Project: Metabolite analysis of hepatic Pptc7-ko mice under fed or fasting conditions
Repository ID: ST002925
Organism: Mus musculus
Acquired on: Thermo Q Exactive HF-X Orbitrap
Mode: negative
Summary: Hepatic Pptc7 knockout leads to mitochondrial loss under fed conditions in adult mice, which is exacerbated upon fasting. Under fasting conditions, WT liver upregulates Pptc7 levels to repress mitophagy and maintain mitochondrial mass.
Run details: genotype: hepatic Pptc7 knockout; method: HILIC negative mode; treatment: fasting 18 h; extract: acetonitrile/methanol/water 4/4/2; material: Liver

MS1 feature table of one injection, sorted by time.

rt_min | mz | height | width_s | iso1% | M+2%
3.96 | 85.0034 | 2.1e6 | 12 | - | -
3.97 | 117.0548 | 3.1e6 | 14 | - | -
3.98 | 116.0245 | 1.7e6 | 19 | - | -
4.00 | 150.9922 | 1.3e6 | 14 | - | -
4.05 | 108.0194 | 4.9e6 | 25 | - | -
4.05 | 151.0588 | 1.3e6 | 23 | - | -
4.07 | 214.0215 | 6.1e6 | 27 | - | -
4.10 | 233.0294 | 2.8e6 | 27 | - | -
4.10 | 99.0079 | 2.0e6 | 21 | - | -
4.10 | 406.9402 | 9.5e5 | 23 | - | -
4.11 | 150.9899 | 1.1e6 | 14 | - | -
4.11 | 103.0198 | 7.1e5 | 21 | - | -
4.12 | 84.9502 | 3.7e6 | 15 | - | -
4.13 | 131.0705 | 2.9e6 | 14 | - | -
4.13 | 91.0292 | 1.1e6 | 17 | - | -
4.14 | 277.0557 | 4.5e6 | 17 | - | -
4.16 | 131.0705 | 2.6e6 | 2 | - | -
4.19 | 87.0442 | 1.3e6 | 12 | - | -
4.21 | 122.9749 | 2.7e6 | 46 | - | -
4.22 | 129.0185 | 2.3e6 | 19 | - | -
4.22 | 206.0819 | 9.8e5 | 59 | - | -
4.22 | 173.1005 | 8.3e5 | 64 | - | -
4.28 | 516.2886 | 2.9e6 | 14 | - | -
4.28 | 117.0548 | 2.6e6 | 8 | - | -
4.28 | 85.0034 | 1.9e6 | 4 | - | -
4.30 | 165.0187 | 2.2e6 | 48 | - | -
4.31 | 129.0185 | 2.8e6 | 5 | - | -
4.31 | 124.0007 | 1.6e6 | 76 | - | -
4.31 | 131.0342 | 1.4e6 | 44 | - | -
4.31 | 87.0442 | 1.6e6 | 36 | - | -
4.31 | 103.0198 | 1.5e6 | 16 | - | -
4.31 | 138.0553 | 1.4e6 | 54 | 12 | -
4.31 | 228.0097 | 6.5e5 | 28 | - | -
4.32 | 330.1941 | 1.6e6 | 52 | 14 | -
4.34 | 117.0548 | 2.6e6 | 5 | - | -
4.34 | 91.0292 | 1.2e6 | 19 | - | -
4.36 | 103.0578 | 1.8e6 | 9 | - | -
4.36 | 101.0235 | 1.7e6 | 33 | - | -
4.37 | 84.9502 | 3.6e6 | 5 | - | -
4.37 | 129.0185 | 2.8e6 | 4 | - | -
4.38 | 111.0079 | 2.3e6 | 21 | - | -
4.38 | 121.0286 | 1.2e6 | 66 | - | -
4.41 | 517.2839 | 8.9e5 | 71 | - | -
4.43 | 101.0236 | 1.9e6 | 62 | - | -
4.44 | 103.0197 | 1.8e6 | 5 | - | -
4.45 | 85.9986 | 1.1e6 | 191 | - | -
4.46 | 358.9545 | 3.3e6 | 50 | - | -
4.46 | 230.0725 | 1.4e6 | 39 | - | -
4.46 | 354.9828 | 1.1e6 | 44 | 18 | -
4.46 | 163.0062 | 9.4e5 | 58 | - | -
4.46 | 298.9873 | 8.5e5 | 56 | - | -
4.46 | 215.0535 | 6.5e5 | 43 | - | -
4.47 | 103.0198 | 2.0e6 | 9 | - | -
4.51 | 516.2888 | 2.9e6 | 15 | - | -
4.51 | 208.0281 | 1.7e6 | 27 | - | -
4.53 | 186.0460 | 8.1e5 | 61 | - | -
4.54 | 71.0128 | 2.2e6 | 20 | - | -
4.56 | 103.1060 | 6.0e6 | 6 | - | -
4.56 | 458.9135 | 7.2e5 | 46 | - | -
4.57 | 111.0079 | 3.1e6 | 9 | - | -
4.57 | 120.9956 | 8.9e5 | 39 | - | -
4.58 | 199.0275 | 4.8e6 | 55 | - | -
4.58 | 162.0415 | 8.4e5 | 27 | - | -
4.59 | 84.9502 | 3.5e6 | 12 | - | -
4.59 | 418.9218 | 1.3e6 | 45 | - | -
4.59 | 640.3147 | 1.3e6 | 29 | - | -
4.61 | 103.0590 | 2.0e6 | 14 | - | -
4.62 | 103.0581 | 2.0e6 | 23 | - | -
4.65 | 91.0292 | 1.1e6 | 10 | - | -
4.66 | 359.9542 | 6.4e5 | 41 | - | -
4.69 | 103.1082 | 2.3e6 | 21 | - | -
4.72 | 119.9752 | 2.9e6 | 5 | - | -
4.72 | 516.2893 | 1.9e6 | 9 | - | -
4.73 | 203.0492 | 9.1e5 | 20 | - | -
4.74 | 103.0203 | 1.9e6 | 9 | - | -
4.74 | 124.9872 | 9.2e5 | 41 | - | -
4.75 | 87.0078 | 1.7e6 | 96 | - | -
4.76 | 105.0434 | 2.4e6 | 55 | - | -
4.77 | 103.0200 | 1.9e6 | 5 | - | -
4.77 | 83.0129 | 9.8e5 | 56 | - | -
4.77 | 222.7645 | 7.9e5 | 26 | - | -
4.78 | 224.7626 | 7.1e5 | 17 | - | -
4.79 | 71.0128 | 3.2e6 | 16 | - | -
4.79 | 91.0292 | 1.1e6 | 3 | - | -
4.81 | 85.0034 | 2.1e6 | 25 | - | -
4.81 | 165.8938 | 1.7e6 | 21 | - | -
4.82 | 163.8958 | 1.7e6 | 21 | - | -
4.82 | 169.8490 | 1.5e6 | 26 | - | -
4.83 | 252.9354 | 3.1e6 | 18 | - | -
4.83 | 254.9333 | 3.0e6 | 18 | - | -
4.83 | 167.8509 | 1.1e6 | 29 | - | -
4.83 | 91.0292 | 9.7e5 | 3 | - | -
4.84 | 103.0210 | 1.5e6 | 5 | - | -
4.86 | 80.8687 | 2.2e6 | 3 | - | -
4.86 | 78.8725 | 1.9e6 | 3 | - | -
4.86 | 80.9624 | 1.2e6 | 3 | - | -
4.86 | 78.9627 | 1.1e6 | 3 | - | -
4.86 | 80.9640 | 9.1e5 | 16 | - | -
4.86 | 78.9642 | 6.9e5 | 15 | - | -
4.87 | 103.0592 | 1.4e6 | 27 | - | -
